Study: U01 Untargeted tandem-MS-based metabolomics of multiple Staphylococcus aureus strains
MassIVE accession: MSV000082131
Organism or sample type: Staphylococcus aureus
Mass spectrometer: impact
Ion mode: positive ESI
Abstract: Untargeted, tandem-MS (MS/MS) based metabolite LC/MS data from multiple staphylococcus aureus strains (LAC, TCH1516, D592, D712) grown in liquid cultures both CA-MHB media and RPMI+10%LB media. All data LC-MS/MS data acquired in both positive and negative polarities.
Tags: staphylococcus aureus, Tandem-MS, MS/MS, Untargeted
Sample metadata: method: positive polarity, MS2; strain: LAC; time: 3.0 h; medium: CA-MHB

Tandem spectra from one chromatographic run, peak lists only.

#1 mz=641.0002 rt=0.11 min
mz[602.027]=100 / mz[582.012]=29 / mz[455.980]=44 / mz[420.832]=25 / mz[393.931]=26 / mz[277.984]=20 / mz[147.002]=21

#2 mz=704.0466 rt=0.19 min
mz[678.005]=8 / mz[659.979]=5 / mz[657.980]=5 / mz[645.019]=24 / mz[644.011]=100 / mz[643.943]=6 / mz[622.014]=6 / mz[603.928]=5 / mz[602.024]=6 / mz[548.812]=5 / mz[520.976]=6 / mz[512.923]=6 / mz[448.882]=6 / mz[386.893]=5 / mz[368.383]=6

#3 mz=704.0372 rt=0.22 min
mz[689.322]=5 / mz[674.351]=5 / mz[673.341]=8 / mz[589.221]=3 / mz[585.214]=5 / mz[529.251]=3 / mz[528.255]=7 / mz[527.250]=38 / mz[521.236]=10 / mz[507.256]=4 / mz[505.258]=15 / mz[501.091]=5 / mz[427.150]=8 / mz[417.121]=6 / mz[405.157]=5 / mz[360.169]=5 / mz[359.165]=32 / mz[353.148]=3 / mz[337.168]=7 / mz[333.017]=3 / mz[327.049]=5 / mz[267.063]=4 / mz[219.083]=4 / mz[192.080]=9 / mz[191.076]=100 / mz[169.092]=4 / mz[147.112]=4 / mz[130.083]=3

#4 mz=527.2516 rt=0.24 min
mz[355.057]=5 / mz[346.960]=6 / mz[340.796]=5 / mz[308.997]=8 / mz[304.824]=11 / mz[302.969]=6 / mz[302.828]=6 / mz[256.818]=12 / mz[244.870]=7 / mz[219.077]=10 / mz[216.829]=7 / mz[210.012]=6 / mz[198.860]=5 / mz[193.090]=6 / mz[192.077]=24 / mz[191.076]=100 / mz[186.921]=6 / mz[180.902]=7 / mz[180.002]=15 / mz[179.087]=7 / mz[177.026]=28 / mz[169.094]=7 / mz[166.034]=6 / mz[164.030]=42 / mz[150.014]=11 / mz[147.111]=8 / mz[130.084]=10 / mz[120.002]=20

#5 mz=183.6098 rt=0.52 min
mz[156.078]=4 / mz[116.068]=3 / mz[111.073]=7 / mz[110.070]=100 / mz[93.043]=21 / mz[91.051]=2 / mz[86.096]=3 / mz[83.059]=14

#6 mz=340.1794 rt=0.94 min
mz[324.149]=6 / mz[323.146]=34 / mz[306.129]=7 / mz[305.134]=32 / mz[299.172]=4 / mz[289.111]=6 / mz[288.109]=41 / mz[287.126]=12 / mz[267.126]=10 / mz[266.124]=59 / mz[260.113]=9 / mz[253.164]=5 / mz[250.101]=4 / mz[249.097]=32 / mz[248.113]=11 / mz[244.127]=16 / mz[227.101]=11 / mz[221.105]=12 / mz[186.086]=11 / mz[176.082]=9 / mz[168.078]=5 / mz[155.092]=48 / mz[147.075]=10 / mz[138.065]=4 / mz[130.048]=15 / mz[111.072]=8 / mz[110.070]=100 / mz[84.043]=5

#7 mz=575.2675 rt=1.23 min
mz[575.276]=6 / mz[486.220]=11 / mz[428.212]=8 / mz[374.139]=9 / mz[373.135]=56 / mz[356.108]=18 / mz[345.138]=6 / mz[328.113]=7 / mz[314.170]=5 / mz[258.107]=6 / mz[245.096]=15 / mz[244.092]=100 / mz[243.131]=10 / mz[241.080]=11 / mz[227.101]=10 / mz[226.082]=9 / mz[225.122]=9 / mz[216.098]=18 / mz[215.138]=21 / mz[203.138]=7 / mz[199.107]=8 / mz[199.071]=7 / mz[198.086]=13 / mz[197.129]=13 / mz[182.043]=6 / mz[171.074]=5 / mz[133.059]=50 / mz[129.065]=9

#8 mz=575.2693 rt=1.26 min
mz[486.218]=6 / mz[428.213]=19 / mz[374.139]=9 / mz[373.135]=57 / mz[356.109]=20 / mz[355.123]=8 / mz[345.140]=7 / mz[331.162]=10 / mz[328.113]=9 / mz[314.171]=7 / mz[258.109]=7 / mz[245.127]=12 / mz[245.093]=15 / mz[244.092]=100 / mz[243.135]=6 / mz[241.082]=9 / mz[227.104]=7 / mz[227.068]=6 / mz[225.122]=9 / mz[217.133]=13 / mz[217.088]=6 / mz[216.096]=15 / mz[215.140]=25 / mz[198.086]=12 / mz[197.128]=11 / mz[171.075]=8 / mz[133.059]=40 / mz[129.066]=7

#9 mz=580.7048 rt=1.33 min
mz[526.179]=5 / mz[444.174]=5 / mz[286.136]=7 / mz[282.109]=7 / mz[264.102]=6 / mz[262.104]=11 / mz[256.095]=5 / mz[254.113]=5 / mz[249.090]=4 / mz[245.074]=7 / mz[244.092]=9 / mz[229.116]=9 / mz[227.068]=7 / mz[211.146]=4 / mz[202.125]=12 / mz[201.123]=100 / mz[199.069]=9 / mz[185.054]=9 / mz[183.115]=5 / mz[171.078]=5 / mz[156.100]=7 / mz[153.064]=5 / mz[147.076]=20 / mz[141.102]=4 / mz[133.061]=7 / mz[130.048]=22 / mz[102.052]=6 / mz[84.045]=5

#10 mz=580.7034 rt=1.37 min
mz[573.223]=5 / mz[555.201]=6 / mz[526.180]=6 / mz[444.159]=5 / mz[426.163]=5 / mz[300.120]=7 / mz[286.144]=6 / mz[282.105]=7 / mz[262.106]=14 / mz[259.107]=7 / mz[256.092]=9 / mz[245.076]=10 / mz[244.090]=5 / mz[229.118]=10 / mz[227.065]=11 / mz[211.143]=6 / mz[202.126]=9 / mz[201.123]=100 / mz[199.068]=8 / mz[185.055]=15 / mz[183.151]=5 / mz[171.076]=6 / mz[156.101]=7 / mz[147.077]=14 / mz[141.103]=7 / mz[130.048]=24 / mz[129.099]=5 / mz[102.054]=5

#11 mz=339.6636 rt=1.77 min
mz[323.118]=7 / mz[322.114]=26 / mz[305.106]=9 / mz[304.105]=50 / mz[294.121]=14 / mz[287.073]=3 / mz[286.091]=3 / mz[277.094]=3 / mz[259.082]=4 / mz[249.100]=3 / mz[244.128]=4 / mz[236.085]=13 / mz[235.082]=100 / mz[227.099]=4 / mz[227.070]=2 / mz[218.057]=9 / mz[217.074]=18 / mz[215.094]=2 / mz[207.091]=3 / mz[193.070]=9 / mz[191.065]=4 / mz[190.061]=31 / mz[189.078]=10 / mz[168.028]=3 / mz[165.079]=7 / mz[147.075]=5 / mz[130.049]=7 / mz[110.069]=8

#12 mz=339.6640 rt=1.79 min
mz[323.119]=3 / mz[322.114]=25 / mz[305.108]=4 / mz[304.103]=39 / mz[295.123]=3 / mz[294.118]=13 / mz[259.081]=6 / mz[244.128]=2 / mz[241.072]=2 / mz[236.083]=11 / mz[235.083]=100 / mz[227.103]=4 / mz[218.055]=7 / mz[217.074]=18 / mz[215.087]=2 / mz[207.091]=2 / mz[193.073]=10 / mz[190.060]=25 / mz[189.075]=13 / mz[181.059]=3 / mz[174.065]=2 / mz[168.030]=3 / mz[165.075]=6 / mz[147.074]=2 / mz[130.050]=4 / mz[129.099]=3 / mz[110.072]=5 / mz[86.094]=2
